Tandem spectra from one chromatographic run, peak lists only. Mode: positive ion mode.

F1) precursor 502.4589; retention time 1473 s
MINOR (up to 10%)	140.128,251.238,389.449,484.531,485.393
MAJOR (over 40%)	363.373,390.378

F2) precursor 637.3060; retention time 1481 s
MINOR (up to 10%)	147.117,165.031,309.279,310.282,337.024,353.188,449.149,469.117,581.322
MODERATE (10 to 40%)	393.086,525.179
MAJOR (over 40%)	581.239,637.304

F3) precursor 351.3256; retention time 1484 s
MINOR (up to 10%)	121.101,125.096,125.132,127.112,135.117,137.096,149.132,155.107,163.148,165.128,165.164,177.164,191.179,275.273,315.303,333.279
MODERATE (10 to 40%)	95.085,97.101,111.117,137.133,151.148,239.199,333.314
MAJOR (over 40%)	109.101,123.117,293.284,309.315,351.323

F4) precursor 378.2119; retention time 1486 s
MODERATE (10 to 40%)	111.117,123.114,153.012,166.809,208.904,283.899,298.858,321.203,353.309
MAJOR (over 40%)	95.085,109.101,136.076,319.300,322.203,360.320

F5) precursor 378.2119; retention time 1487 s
MINOR (up to 10%)	95.131,111.083,113.106,115.155,123.127,125.065,137.162,141.171,142.188,143.156,157.143,217.250,224.182,254.240,256.299,294.312,302.286,308.370,315.379,318.311,319.287,333.299,350.423,359.167
MODERATE (10 to 40%)	97.112,361.328
MAJOR (over 40%)	322.299,360.401

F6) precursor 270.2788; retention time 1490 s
MINOR (up to 10%)	158.200,212.044,234.234,253.225
MODERATE (10 to 40%)	252.211
MAJOR (over 40%)	228.200,270.281

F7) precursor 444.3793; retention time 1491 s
MINOR (up to 10%)	109.130,123.102,224.245,252.042,285.317,297.248,311.339,342.254,367.275,374.274,384.371,391.398,398.314,408.394,416.344
MODERATE (10 to 40%)	188.233,318.383,321.320,381.410,386.431,387.381,389.388,399.317,409.406,412.363
MAJOR (over 40%)	388.266,426.408,427.351

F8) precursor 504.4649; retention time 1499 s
MINOR (up to 10%)	140.131,141.145,251.212,252.257,459.326,486.433
MODERATE (10 to 40%)	363.356,364.378,365.357,390.400,392.351
MAJOR (over 40%)	391.373

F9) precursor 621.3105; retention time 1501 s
MINOR (up to 10%)	415.171,508.486,509.343,561.547,603.564,612.166
MODERATE (10 to 40%)	566.245
MAJOR (over 40%)	565.262

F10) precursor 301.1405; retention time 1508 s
MINOR (up to 10%)	123.120,157.171,165.145,167.192,191.139,221.252,227.197,254.252,255.283,273.207
MODERATE (10 to 40%)	135.165,149.121,163.161,175.177,179.186,189.206,203.250,213.124,239.257,240.225,241.112,243.225,259.158,284.117
MAJOR (over 40%)	217.134,245.187,257.314,283.295

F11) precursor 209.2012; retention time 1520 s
MINOR (up to 10%)	109.132,111.125,125.086,131.143,133.100,139.108,147.186,151.150,192.191
MODERATE (10 to 40%)	167.062
MAJOR (over 40%)	149.052,173.178,191.106

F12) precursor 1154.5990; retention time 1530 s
MINOR (up to 10%)	312.343,591.522,610.441,764.440,768.568,782.780,786.605,870.478,871.440,890.600,968.014,992.185,1028.015,1042.875,1077.944,1093.681,1096.101,1107.942,1127.628,1136.116
MODERATE (10 to 40%)	287.254,383.271,714.556,1067.710,1118.884,1138.068
MAJOR (over 40%)	309.291,1137.448

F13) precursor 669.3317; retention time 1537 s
MINOR (up to 10%)	245.094,283.110,313.120,501.144
MODERATE (10 to 40%)	181.026,301.157,669.332
MAJOR (over 40%)	369.183,557.207,613.269

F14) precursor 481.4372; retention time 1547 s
MINOR (up to 10%)	123.047,151.109,191.240,201.128,253.135,255.221,267.246,297.158,323.193,325.284,342.307,349.251,351.289,379.333,381.379,407.394,417.437,449.472,453.460,472.986
MODERATE (10 to 40%)	393.273,421.347,423.442,425.351,435.430,445.438,464.428
MAJOR (over 40%)	463.384

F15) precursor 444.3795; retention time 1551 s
MINOR (up to 10%)	165.203,199.255,285.297,286.235,296.256,297.356,328.138,332.248,342.184,373.191,387.170,411.126,435.967
MODERATE (10 to 40%)	223.157,224.120,257.301,300.321,318.338,345.283,381.286,386.351,389.162,399.327,408.443,409.219
MAJOR (over 40%)	388.238,426.306,427.250

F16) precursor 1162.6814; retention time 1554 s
MINOR (up to 10%)	287.255,288.223,309.072,488.748,741.592,811.620,817.683,878.514,961.822,1076.518,1079.704,1103.476,1117.808
MODERATE (10 to 40%)	255.253,311.330,724.530,734.511,849.205,877.711,946.800,1043.563,1059.000,1085.665,1099.892,1118.753,1132.721
MAJOR (over 40%)	1144.750,1145.841

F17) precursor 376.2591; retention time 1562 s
MINOR (up to 10%)	109.134,110.068,149.162,155.069,157.110,179.158,222.124,231.264,235.173,259.282,263.285,264.204,277.284,278.196,302.329,303.237,306.344,313.356,316.377,319.196,320.296,334.383,341.319
MODERATE (10 to 40%)	236.192,293.278,359.307
MAJOR (over 40%)	250.211,358.335

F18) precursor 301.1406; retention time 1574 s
MINOR (up to 10%)	90.107,109.044,123.114,135.051,137.183,139.104,143.037,149.188,153.081,163.195,177.224,181.182,185.205,201.213,213.208,215.081,219.266,225.056,245.936,257.271,289.250
MODERATE (10 to 40%)	189.227,205.215,239.286,243.162,245.165
MAJOR (over 40%)	283.293,284.283

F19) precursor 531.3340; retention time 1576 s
MINOR (up to 10%)	109.101,123.116,309.162,377.256,419.197,441.256,443.236,457.247,473.397
MODERATE (10 to 40%)	140.107,265.177,377.302,404.276,475.261
MAJOR (over 40%)	419.301

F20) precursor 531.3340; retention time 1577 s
MINOR (up to 10%)	122.990,265.043,377.384,401.302,404.441,441.391,457.476,471.354,473.406,495.516,503.412,514.289,522.949
MODERATE (10 to 40%)	513.363
MAJOR (over 40%)	419.299,475.242

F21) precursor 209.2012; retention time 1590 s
MINOR (up to 10%)	95.091,107.144,111.142,117.142,125.152,127.165,131.146,133.138,139.182,147.156,151.160,153.125,165.211,174.167,181.235,192.057
MODERATE (10 to 40%)	167.044
MAJOR (over 40%)	149.038,173.159,191.112

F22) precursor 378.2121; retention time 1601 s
MAJOR (over 40%)	100.062,109.101,121.101,123.117,136.077,138.848,163.147,179.922,213.046,267.271,319.295,360.252,360.327,370.928,373.021,378.214

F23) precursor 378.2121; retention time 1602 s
MINOR (up to 10%)	121.136,151.112,194.160,196.109,250.297,251.252,266.290,276.254,292.116,293.216,318.387,348.252,359.435
MODERATE (10 to 40%)	115.126,123.141,137.181,149.159,234.273,237.118,248.201,252.312,262.084,322.037,334.336,342.340,346.323
MAJOR (over 40%)	360.358,361.326

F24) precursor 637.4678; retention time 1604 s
MINOR (up to 10%)	353.224,355.925,525.220,606.956,620.572
MODERATE (10 to 40%)	502.872,582.277
MAJOR (over 40%)	581.279,629.056

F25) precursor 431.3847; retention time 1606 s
MINOR (up to 10%)	123.123,131.106,149.171,175.127,181.225,191.178,193.135,198.162,211.166,226.238,245.166,272.302,343.034,385.472,386.404,387.346,395.362
MODERATE (10 to 40%)	163.153,173.116,209.110,227.230,228.187,311.294,312.319,375.328,414.305
MAJOR (over 40%)	244.076,413.415

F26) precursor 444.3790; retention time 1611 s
MINOR (up to 10%)	123.088,149.057,217.200,229.137,257.264,281.263,283.125,318.380,325.357,370.359,371.359,388.868,408.504,416.471
MODERATE (10 to 40%)	177.042,223.162,224.190,345.202,381.368,386.898,388.187,399.254,409.419,435.965
MAJOR (over 40%)	300.300,311.292,426.420,427.369

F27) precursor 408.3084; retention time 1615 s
MINOR (up to 10%)	109.062,137.141,151.164,205.249,239.265,248.243,251.271,267.281,294.082,295.068,296.300,334.360,350.419,351.373,352.404,363.366,389.419
MODERATE (10 to 40%)	220.175,222.209,249.199,391.345,406.342
MAJOR (over 40%)	221.165,250.231,266.194,362.349,390.404

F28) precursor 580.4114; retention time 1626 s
MINOR (up to 10%)	478.324,497.337,525.230,563.482
MODERATE (10 to 40%)	524.354,562.387
MAJOR (over 40%)	496.377

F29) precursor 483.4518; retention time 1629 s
MINOR (up to 10%)	123.082,171.146,195.170,197.242,239.161,253.234,283.244,296.334,297.275,315.233,325.376,351.385,353.201,385.185,394.295,421.375,438.462,448.477
MODERATE (10 to 40%)	255.133,384.415,399.382,423.409,425.331,427.256,437.511,447.413
MAJOR (over 40%)	465.392,466.424

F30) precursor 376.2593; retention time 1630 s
MINOR (up to 10%)	97.128,110.064,113.059,123.080,137.144,149.084,152.194,157.102,169.122,177.167,191.229,202.978,207.104,222.170,259.015,291.226,292.216,294.245,302.295,320.215,331.243,348.374
MODERATE (10 to 40%)	293.127,341.217
MAJOR (over 40%)	236.191,250.200,358.399,359.235

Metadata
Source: Homo sapiens
Instrument: LTQ Orbitrap Velos
Sample: extract: MPLEx chloroform phase (lipids); treatment: mock infection; method: lipidomics, positive mode, HSS T3 column, LTQ Orbitrap Velos; time: 48 h; material: primary human microvascular endothelial cells
Dataset: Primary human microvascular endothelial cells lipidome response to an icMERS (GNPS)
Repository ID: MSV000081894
